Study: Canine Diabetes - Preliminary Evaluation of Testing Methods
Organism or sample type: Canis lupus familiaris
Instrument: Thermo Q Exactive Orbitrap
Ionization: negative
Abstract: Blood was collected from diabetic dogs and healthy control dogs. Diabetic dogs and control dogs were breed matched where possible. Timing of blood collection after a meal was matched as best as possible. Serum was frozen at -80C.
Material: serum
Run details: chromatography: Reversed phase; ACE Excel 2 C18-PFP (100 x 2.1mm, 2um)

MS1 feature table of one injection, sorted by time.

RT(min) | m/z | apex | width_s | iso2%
0.86 | 285.0134 | 9.4e4 | 3 | -
0.87 | 182.0128 | 4.9e5 | 2 | -
0.87 | 233.0776 | 3.0e5 | 3 | -
0.87 | 89.0097 | 1.9e5 | 5 | -
0.87 | 259.9855 | 8.0e4 | 3 | -
0.87 | 377.0853 | 4.1e5 | 3 | 34
0.87 | 148.9546 | 1.7e5 | 4 | -
0.87 | 159.0774 | 1.4e5 | 2 | -
0.87 | 125.0357 | 1.1e5 | 2 | -
0.87 | 233.0253 | 9.8e4 | 2 | -
0.87 | 255.0348 | 9.7e4 | 2 | -
0.87 | 83.0133 | 8.0e4 | 21 | -
0.87 | 143.0461 | 7.9e4 | 3 | -
0.87 | 194.9967 | 7.6e4 | 3 | -
0.87 | 259.0934 | 7.0e4 | 3 | -
0.87 | 431.1040 | 4.6e5 | 3 | -
0.87 | 287.0517 | 1.7e5 | 3 | -
0.87 | 232.9745 | 1.3e5 | 5 | -
0.87 | 142.9960 | 1.2e5 | 2 | -
0.87 | 111.0198 | 8.4e4 | 5 | -
0.87 | 231.9552 | 7.0e4 | 5 | -
0.88 | 387.1142 | 4.0e5 | 3 | -
0.88 | 127.0513 | 2.8e5 | 2 | -
0.88 | 341.1082 | 1.1e5 | 3 | -
0.88 | 216.9918 | 1.3e5 | 2 | -
0.88 | 276.0658 | 2.2e5 | 3 | -
0.88 | 133.9916 | 1.4e5 | 3 | -
0.88 | 173.0022 | 1.2e5 | 3 | -
0.88 | 284.0999 | 1.1e5 | 3 | -
0.88 | 312.0603 | 9.8e4 | 3 | -
0.88 | 74.0241 | 6.9e4 | 5 | -
0.89 | 159.0410 | 1.9e5 | 4 | -
0.89 | 366.0789 | 9.2e4 | 3 | -
0.89 | 374.0953 | 6.8e4 | 3 | -
0.89 | 186.0883 | 2.6e5 | 3 | -
0.89 | 146.0095 | 2.1e5 | 4 | -
0.89 | 386.0812 | 1.1e5 | 2 | -
0.89 | 276.0833 | 9.9e4 | 3 | -
0.89 | 186.9553 | 9.5e4 | 3 | -
0.90 | 133.0810 | 4.3e5 | 2 | -
0.90 | 160.0615 | 4.2e5 | 2 | -
0.90 | 198.0495 | 3.2e5 | 2 | -
0.90 | 197.8079 | 2.6e5 | 2 | -
0.90 | 166.0387 | 2.4e5 | 2 | -
0.90 | 188.0214 | 2.1e5 | 3 | -
0.90 | 181.0618 | 2.0e5 | 2 | -
0.90 | 195.8109 | 2.0e5 | 2 | -
0.90 | 296.0859 | 1.4e5 | 3 | -
0.90 | 91.0587 | 1.3e5 | 2 | -
0.90 | 199.8049 | 1.1e5 | 2 | -
0.90 | 168.0358 | 8.4e4 | 2 | -
0.90 | 372.0714 | 9.0e4 | 3 | -
0.90 | 134.0282 | 7.9e4 | 2 | -
0.91 | 364.0996 | 2.3e5 | 3 | -
0.91 | 242.0393 | 1.1e5 | 2 | -
0.91 | 190.0182 | 8.2e4 | 3 | -
0.91 | 216.9093 | 7.7e4 | 6 | -
0.91 | 204.9796 | 8.0e4 | 5 | -
0.91 | 141.0670 | 2.3e5 | 2 | -
0.91 | 132.9950 | 1.2e5 | 5 | -
0.91 | 418.9028 | 1.2e5 | 5 | -
0.91 | 228.0988 | 1.2e5 | 3 | -
0.91 | 246.0625 | 9.8e4 | 2 | -
0.91 | 300.0813 | 7.5e4 | 3 | -
0.91 | 314.8971 | 7.1e4 | 5 | -
0.91 | 136.9323 | 7.0e4 | 7 | -
0.92 | 164.8360 | 3.2e5 | 4 | -
0.92 | 278.0994 | 1.6e5 | 3 | -
0.92 | 224.0805 | 1.4e5 | 3 | -
0.92 | 152.9785 | 1.4e5 | 4 | -
0.92 | 194.9272 | 1.2e5 | 5 | -
0.92 | 130.9986 | 1.2e5 | 3 | -
0.92 | 380.0831 | 9.1e4 | 3 | -
0.92 | 223.0238 | 5.8e5 | 2 | 36
0.92 | 148.0286 | 3.3e5 | 2 | -
0.92 | 150.0242 | 1.5e5 | 3 | -
0.92 | 290.0878 | 1.1e5 | 3 | -
0.92 | 181.0176 | 9.5e4 | 2 | -
0.92 | 243.0275 | 9.4e4 | 2 | -
0.92 | 178.9776 | 8.3e4 | 1 | -
0.92 | 112.0516 | 4.7e5 | 2 | -
0.92 | 145.0982 | 1.4e5 | 3 | -
0.92 | 256.0915 | 1.2e5 | 3 | -
0.92 | 162.0407 | 8.6e4 | 3 | -
0.92 | 112.0151 | 8.5e4 | 2 | -
0.92 | 156.0414 | 8.2e4 | 2 | -
0.93 | 138.0560 | 1.3e5 | 3 | -
0.93 | 291.0579 | 1.3e5 | 2 | -
0.93 | 224.0675 | 1.2e5 | 3 | -
0.93 | 170.9912 | 6.7e4 | 3 | -
0.93 | 182.0569 | 2.1e5 | 2 | -
0.93 | 308.0526 | 7.1e4 | 4 | -
0.94 | 126.0309 | 1.3e5 | 4 | -
0.94 | 349.2090 | 8.4e4 | 2 | -
0.94 | 318.1417 | 7.8e4 | 2 | -
0.94 | 208.9857 | 5.1e5 | 2 | 36
0.94 | 264.1086 | 3.3e5 | 2 | -
0.94 | 348.0595 | 2.9e5 | 3 | -
0.94 | 357.1794 | 1.6e5 | 2 | 37
0.94 | 318.0803 | 9.1e4 | 3 | -
